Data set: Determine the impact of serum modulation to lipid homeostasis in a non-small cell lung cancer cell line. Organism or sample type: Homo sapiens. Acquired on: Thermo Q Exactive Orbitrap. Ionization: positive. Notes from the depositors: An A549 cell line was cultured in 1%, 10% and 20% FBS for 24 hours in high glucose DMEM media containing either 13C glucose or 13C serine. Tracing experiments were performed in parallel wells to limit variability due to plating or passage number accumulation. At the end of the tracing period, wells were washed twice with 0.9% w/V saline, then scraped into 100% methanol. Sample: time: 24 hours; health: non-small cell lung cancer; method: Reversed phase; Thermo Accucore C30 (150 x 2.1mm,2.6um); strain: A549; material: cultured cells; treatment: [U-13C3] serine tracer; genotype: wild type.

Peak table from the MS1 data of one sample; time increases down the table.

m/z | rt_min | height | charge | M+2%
751.635 | 27.05 | 1.5e5 | 1 | -
1048.925 | 27.06 | 2.6e5 | 1 | 44
1288.130 | 27.06 | 1.2e5 | 1 | -
688.599 | 27.06 | 9.4e4 | - | -
330.209 | 27.06 | 9.2e4 | - | -
1250.176 | 27.07 | 3.1e5 | 1 | 50
1305.063 | 27.07 | 9.8e4 | 1 | -
594.161 | 27.08 | 2.6e5 | - | -
663.547 | 27.08 | 1.2e5 | - | -
963.932 | 27.08 | 9.2e4 | - | -
1397.279 | 27.12 | 3.0e5 | 1 | -
913.819 | 27.12 | 1.9e5 | 1 | -
1022.910 | 27.12 | 1.3e5 | 1 | -
777.652 | 27.13 | 2.6e5 | 1 | -
1000.926 | 27.19 | 5.1e5 | 1 | -
974.911 | 27.23 | 8.0e5 | 1 | 24
1064.956 | 27.23 | 4.8e5 | 1 | -
657.637 | 27.26 | 2.5e5 | - | -
670.651 | 27.26 | 1.1e5 | 1 | -
1089.960 | 27.27 | 1.0e5 | - | -
661.589 | 27.28 | 1.4e5 | 1 | -
656.634 | 27.29 | 5.6e5 | - | -
682.649 | 27.31 | 6.4e5 | 1 | 12
687.604 | 27.32 | 1.0e5 | - | -
798.712 | 27.35 | 5.3e5 | 1 | 21
1050.940 | 27.38 | 1.4e5 | 1 | -
734.680 | 27.42 | 1.3e5 | 1 | -
1067.898 | 27.48 | 1.2e5 | 1 | -
948.895 | 27.52 | 4.0e5 | 1 | 23
892.869 | 27.55 | 1.5e5 | 1 | -
1019.897 | 27.57 | 2.4e5 | 1 | 30
1041.881 | 27.57 | 9.8e4 | 1 | -
922.880 | 27.59 | 2.8e5 | 1 | -
656.633 | 27.60 | 3.1e5 | 1 | -
630.622 | 27.60 | 1.2e5 | - | -
983.279 | 27.64 | 1.1e5 | - | -
993.881 | 27.65 | 4.5e5 | 1 | 27
1009.855 | 27.65 | 1.3e5 | 1 | -
866.853 | 27.67 | 2.6e5 | 1 | -
419.315 | 27.73 | 1.1e5 | - | -
696.758 | 27.76 | 1.0e5 | - | -
1026.941 | 27.77 | 1.2e5 | 1 | -
1375.296 | 27.81 | 1.4e5 | 1 | 61
701.620 | 27.82 | 3.6e5 | 1 | 14
722.680 | 27.86 | 5.5e5 | 1 | -
1012.926 | 27.86 | 3.2e5 | 1 | -
1038.941 | 27.89 | 8.0e5 | 1 | -
965.920 | 27.89 | 2.3e5 | - | -
753.651 | 27.89 | 1.4e5 | 1 | -
967.865 | 27.91 | 4.2e5 | 1 | 24
983.838 | 27.92 | 1.1e5 | 1 | -
1090.972 | 27.95 | 4.2e5 | 1 | -
516.292 | 27.95 | 9.6e4 | - | -
774.711 | 27.97 | 8.2e5 | 1 | 14
779.666 | 27.97 | 9.4e4 | 1 | -
1028.956 | 27.99 | 1.7e5 | 1 | 32
290.159 | 28.01 | 9.2e4 | - | -
380.264 | 28.02 | 9.1e4 | - | -
941.849 | 28.03 | 1.8e5 | 1 | -
802.733 | 28.04 | 9.6e4 | - | -
800.727 | 28.07 | 4.8e5 | 1 | -
1323.264 | 28.11 | 5.4e5 | 1 | 52
1328.220 | 28.11 | 1.5e5 | 1 | 59
675.604 | 28.15 | 4.9e5 | 1 | -
951.914 | 28.22 | 1.0e5 | - | -
1194.815 | 28.22 | 9.2e4 | - | -
229.001 | 28.25 | 9.2e4 | - | -
1002.941 | 28.27 | 4.8e5 | 1 | 25
310.143 | 28.27 | 1.8e5 | - | -
480.157 | 28.28 | 4.4e5 | - | -
710.680 | 28.30 | 1.6e5 | 1 | -
826.742 | 28.32 | 1.2e5 | 1 | -
1378.325 | 28.32 | 1.2e5 | - | -
1066.972 | 28.34 | 5.3e5 | 1 | 29
1043.976 | 28.38 | 2.6e5 | - | -
1090.972 | 28.38 | 1.2e5 | 1 | -
762.711 | 28.38 | 1.0e5 | 1 | -
976.926 | 28.39 | 7.3e5 | 1 | -
1041.961 | 28.41 | 3.0e5 | - | -
1044.979 | 28.42 | 1.1e5 | - | -
1042.972 | 28.43 | 3.7e5 | - | -
1040.957 | 28.44 | 4.1e5 | - | -
1064.956 | 28.45 | 1.4e5 | 1 | -
1093.990 | 28.45 | 1.3e5 | - | -
1092.988 | 28.48 | 1.8e5 | - | -
950.911 | 28.49 | 3.7e5 | 1 | 25
665.460 | 28.50 | 1.1e5 | - | -
499.366 | 28.56 | 1.0e5 | - | -
532.439 | 28.58 | 1.3e5 | - | -
1119.003 | 28.58 | 1.2e5 | 1 | -
1280.350 | 28.58 | 9.6e4 | - | -
750.712 | 28.60 | 4.6e5 | 1 | 17
269.189 | 28.60 | 1.5e5 | - | -
397.237 | 28.62 | 1.1e5 | - | -
271.169 | 28.67 | 4.5e5 | - | -
538.287 | 28.68 | 9.2e4 | - | -
1021.912 | 28.69 | 2.4e5 | 1 | 28
249.185 | 28.69 | 1.1e5 | - | -
1040.956 | 28.69 | 1.1e5 | 1 | -
371.162 | 28.76 | 1.6e5 | - | -
1314.313 | 28.76 | 1.4e5 | - | -
638.627 | 28.78 | 9.2e4 | - | -
995.897 | 28.79 | 4.0e5 | 1 | 32
630.331 | 28.79 | 1.8e5 | - | -
729.651 | 28.80 | 1.6e5 | 1 | -
269.069 | 28.80 | 1.2e5 | - | -
566.541 | 28.80 | 9.8e4 | - | -
369.351 | 28.81 | 7.7e5 | 1 | -
232.075 | 28.81 | 3.3e5 | - | -
298.081 | 28.82 | 1.4e5 | - | -
1011.871 | 28.82 | 9.9e4 | - | -
750.712 | 28.86 | 3.5e5 | 1 | -
781.682 | 28.87 | 1.2e5 | 1 | -
1292.311 | 28.87 | 1.0e5 | - | -
268.263 | 28.88 | 9.5e4 | - | -
1030.972 | 28.91 | 1.2e5 | - | -
969.880 | 28.93 | 1.8e5 | 1 | -
313.179 | 28.93 | 1.2e5 | - | -
379.237 | 28.95 | 7.3e5 | - | -
1068.987 | 28.99 | 1.5e5 | 1 | -
688.201 | 29.00 | 9.2e4 | - | -
836.842 | 29.02 | 9.6e4 | - | -
240.232 | 29.03 | 1.1e5 | - | -
316.227 | 29.03 | 9.1e4 | - | -
607.456 | 29.05 | 9.1e4 | - | -
297.184 | 29.10 | 1.0e5 | - | -
321.314 | 29.10 | 9.9e4 | - | -
978.942 | 29.12 | 1.0e5 | 1 | -
588.176 | 29.13 | 1.1e5 | - | -
1031.975 | 29.14 | 1.1e5 | - | -
224.063 | 29.16 | 1.5e5 | - | -
1164.286 | 29.16 | 1.1e5 | - | -
1071.004 | 29.18 | 1.1e5 | - | -
698.680 | 29.19 | 2.1e5 | 1 | -
1004.957 | 29.21 | 3.4e5 | 1 | -
566.572 | 29.25 | 9.2e4 | - | -
341.304 | 29.32 | 1.2e5 | - | -
738.711 | 29.32 | 1.1e5 | 1 | -
602.589 | 29.35 | 1.6e5 | - | -
226.042 | 29.36 | 9.2e4 | - | -
978.941 | 29.37 | 1.8e5 | 1 | -
371.326 | 29.45 | 1.6e5 | - | -
1186.288 | 29.46 | 1.3e5 | - | -
299.061 | 29.48 | 5.8e5 | - | -
1044.988 | 29.48 | 3.0e5 | 1 | 34
538.509 | 29.49 | 1.2e5 | - | -
652.187 | 29.50 | 1.8e5 | - | -
593.569 | 29.50 | 1.6e5 | - | -
332.119 | 29.52 | 1.7e5 | - | -
253.195 | 29.52 | 1.1e5 | - | -
546.528 | 29.53 | 2.6e5 | - | -
778.743 | 29.56 | 8.0e5 | 1 | 16
547.531 | 29.57 | 1.1e5 | - | -
369.351 | 29.59 | 1.8e5 | 1 | -
1023.927 | 29.65 | 1.3e5 | 1 | -
283.169 | 29.70 | 1.2e5 | - | -
495.458 | 29.71 | 9.7e4 | - | -
225.043 | 29.72 | 6.2e5 | - | -
557.409 | 29.72 | 9.7e4 | - | -
481.443 | 29.73 | 3.4e5 | - | -
235.119 | 29.73 | 2.0e5 | - | -
574.558 | 29.73 | 2.0e5 | - | -
287.200 | 29.73 | 1.4e5 | - | -
541.291 | 29.77 | 1.2e5 | - | -
453.238 | 29.77 | 9.8e4 | - | -
281.051 | 29.79 | 2.4e5 | - | -
757.682 | 29.81 | 3.1e5 | 1 | 19
992.957 | 29.84 | 7.2e5 | 1 | 24
343.105 | 29.87 | 1.5e5 | - | -
285.184 | 29.91 | 2.6e5 | - | -
498.469 | 29.99 | 1.0e5 | - | -
1100.274 | 30.00 | 1.3e5 | - | -
227.022 | 30.02 | 1.7e5 | - | -
315.195 | 30.04 | 2.3e5 | - | -
301.179 | 30.06 | 1.3e5 | - | -
272.172 | 30.08 | 9.2e4 | - | -
844.224 | 30.12 | 2.1e5 | - | -
908.234 | 30.12 | 1.5e5 | - | -
1122.275 | 30.12 | 1.1e5 | - | -
219.195 | 30.15 | 9.7e4 | - | -
610.595 | 30.23 | 1.4e5 | 1 | -
1228.298 | 30.23 | 1.2e5 | - | -
311.164 | 30.23 | 1.0e5 | - | -
511.490 | 30.26 | 2.9e5 | - | -
269.153 | 30.26 | 1.5e5 | - | -
1073.019 | 30.26 | 1.4e5 | 1 | -
762.217 | 30.26 | 1.2e5 | - | -
389.111 | 30.27 | 3.6e5 | - | -
526.501 | 30.27 | 1.9e5 | - | -
726.711 | 30.27 | 1.3e5 | 1 | -
518.496 | 30.28 | 1.8e5 | - | -
482.447 | 30.31 | 1.2e5 | - | -
766.743 | 30.34 | 1.9e5 | 1 | -
369.351 | 30.34 | 1.3e5 | - | -
1292.311 | 30.37 | 1.1e5 | - | -
299.164 | 30.37 | 1.0e5 | - | -
493.480 | 30.42 | 1.1e5 | - | -
1047.003 | 30.56 | 1.7e5 | 1 | -
780.211 | 30.65 | 2.1e5 | - | -
299.200 | 30.66 | 2.4e5 | - | -
